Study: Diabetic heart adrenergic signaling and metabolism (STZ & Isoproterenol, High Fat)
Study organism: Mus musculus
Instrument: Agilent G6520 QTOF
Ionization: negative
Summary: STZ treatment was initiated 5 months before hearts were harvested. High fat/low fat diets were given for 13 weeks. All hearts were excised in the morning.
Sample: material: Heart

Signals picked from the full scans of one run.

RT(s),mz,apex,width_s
1592,759.349,9.7e2,27
1592,599.310,9.5e2,6
1592,803.364,9.3e2,10
1592,732.338,9.2e2,10
1592,866.404,8.6e2,6
1592,890.408,7.3e2,7
1592,176.915,7.0e2,9
1593,761.360,1.3e3,8
1593,779.357,1.2e3,19
1593,593.312,1.2e3,26
1593,630.308,1.2e3,13
1593,747.344,1.2e3,19
1593,745.337,1.1e3,15
1593,718.342,1.1e3,14
1593,839.388,1.1e3,12
1593,192.057,1.0e3,39
1593,827.383,1.0e3,10
1593,871.400,1.0e3,13
1593,670.320,9.0e2,11
1593,891.396,8.8e2,12
1593,253.000,8.2e2,14
1593,822.360,7.5e2,14
1594,781.371,1.3e3,10
1594,667.314,1.2e3,24
1594,743.354,1.2e3,10
1594,777.343,1.2e3,24
1594,855.397,1.2e3,25
1594,903.400,1.1e3,19
1594,772.340,1.1e3,11
1594,813.369,1.1e3,12
1594,548.266,1.0e3,29
1594,848.395,1.0e3,6
1594,722.325,1.0e3,9
1594,774.356,1.0e3,9
1594,546.283,9.9e2,8
1594,814.374,9.8e2,6
1594,733.335,9.7e2,16
1594,720.339,9.6e2,9
1594,893.384,9.5e2,7
1594,839.376,9.5e2,13
1594,650.338,9.3e2,8
1594,802.356,8.7e2,15
1594,913.414,7.9e2,13
1594,804.354,7.9e2,7
1594,861.365,7.2e2,7
1594,895.400,6.4e2,6
1595,785.360,1.2e3,23
1595,749.331,1.2e3,15
1595,504.272,1.2e3,9
1595,695.315,1.1e3,13
1595,629.311,1.1e3,16
1595,764.334,1.1e3,7
1595,857.388,1.1e3,16
1595,705.328,1.0e3,5
1595,911.408,9.7e2,12
1595,724.329,9.6e2,14
1595,808.364,9.4e2,14
1595,893.398,8.9e2,16
1595,929.422,8.6e2,12
1595,881.384,7.8e2,5
1595,981.422,6.7e2,6
1596,347.069,1.3e3,25
1596,875.400,1.3e3,11
1596,470.235,1.3e3,16
1596,909.400,1.2e3,13
1596,693.315,1.2e3,5
1596,901.405,1.2e3,6
1596,821.354,1.2e3,15
1596,815.360,1.1e3,13
1596,775.350,1.1e3,20
1596,907.383,1.0e3,6
1596,583.314,1.0e3,32
1596,790.334,1.0e3,16
1596,177.027,1.0e3,40
1596,867.383,9.2e2,23
1596,865.391,8.8e2,17
1596,850.380,8.8e2,8
1596,949.413,8.2e2,10
1596,760.348,8.0e2,13
1597,939.415,1.3e3,13
1597,829.375,1.2e3,23
1597,364.217,1.2e3,21
1597,805.339,1.1e3,11
1597,253.004,1.1e3,20
1597,801.352,1.1e3,13
1597,519.266,1.0e3,22
1597,525.291,1.0e3,10
1597,440.850,1.0e3,42
1597,417.237,9.9e2,6
1597,859.373,9.2e2,17
1597,834.378,9.0e2,12
1597,431.248,8.7e2,14
1597,967.418,8.2e2,9
1597,820.353,7.8e2,13
1597,823.356,7.7e2,7
1597,545.277,7.4e2,8
1598,883.385,1.2e3,19
1598,849.387,1.2e3,9
1598,909.413,1.1e3,10
1598,446.242,1.1e3,26
1598,941.402,9.8e2,9
1598,904.400,8.1e2,8
1598,937.395,8.0e2,8
1598,912.402,6.9e2,6
1599,311.887,9.9e2,8
1599,486.229,9.7e2,10
1599,651.316,9.2e2,10
1599,703.332,9.0e2,6
1599,217.087,8.9e2,30
1599,706.346,8.4e2,9
1599,261.112,7.7e2,7
1600,827.371,1.2e3,6
1600,716.359,1.1e3,8
1600,563.325,1.1e3,32
1600,813.362,1.1e3,12
1600,724.336,1.0e3,6
1600,478.278,9.3e2,7
1600,465.238,9.2e2,9
1600,485.250,8.8e2,7
1600,694.314,8.3e2,9
1600,250.966,7.3e2,13
1600,590.309,6.7e2,6
1600,138.930,6.7e2,7
1600,995.417,6.6e2,13
1601,624.358,1.1e3,6
1601,406.225,1.1e3,35
1601,629.323,1.0e3,13
1601,939.395,1.0e3,9
1601,349.055,9.5e2,5
1601,653.323,9.3e2,10
1601,627.330,7.6e2,17
1602,849.373,1.2e3,24
1602,278.136,1.2e3,23
1602,499.257,1.2e3,26
1602,391.231,1.1e3,17
1602,574.287,1.1e3,14
1602,548.279,8.2e2,12
1602,290.888,8.1e2,10
1602,771.365,7.6e2,4
1603,304.153,1.1e3,36
1603,347.193,1.0e3,31
1603,653.334,9.5e2,5
1603,579.308,9.5e2,10
1603,901.395,7.7e2,4
1603,392.220,6.4e2,15
1604,531.279,1.0e3,12
1604,318.131,9.4e2,42
1604,230.903,9.1e2,12
1604,527.271,9.1e2,11
1604,466.277,7.0e2,6
1604,660.345,6.9e2,10
1605,365.206,1.2e3,30
1605,278.139,1.1e3,27
1605,349.004,1.1e3,9
1605,511.264,1.1e3,33
1605,457.272,9.4e2,8
1605,516.267,8.9e2,9
1605,478.262,8.7e2,10
1605,417.244,8.6e2,10
1605,493.255,8.6e2,7
1605,795.346,8.5e2,7
1605,311.019,8.4e2,6
1605,270.884,8.1e2,10
1605,60.012,7.9e2,8
1605,678.353,6.9e2,13
1605,703.346,6.8e2,10
1606,349.057,1.1e3,8
1606,329.011,1.1e3,9
1606,695.324,9.1e2,7
1606,255.068,8.1e2,10
1606,707.341,8.0e2,8
1606,610.319,7.9e2,9
1607,430.977,1.1e3,6
1607,678.193,1.0e3,6
1607,380.885,9.6e2,23
1607,383.050,9.3e2,11
1607,679.348,8.3e2,8
1607,318.869,8.3e2,6
1607,563.310,7.6e2,10
1607,520.275,7.1e2,10
1607,775.341,6.5e2,7
1608,117.029,9.5e2,9
1608,452.978,9.4e2,10
1608,564.320,8.1e2,14
1608,472.236,7.8e2,9
1608,415.256,6.5e2,4
1609,311.889,9.8e2,36
1609,451.265,9.6e2,19
1609,689.325,7.2e2,18
1609,546.293,6.9e2,27
1610,364.219,1.1e3,26
1610,599.204,1.0e3,11
1610,457.264,9.4e2,22
1610,492.287,8.3e2,10
1610,239.048,8.3e2,16
1610,716.371,8.1e2,12
1610,376.062,8.1e2,8
1610,471.252,7.8e2,19
1610,137.927,7.7e2,20
1610,409.246,7.5e2,8
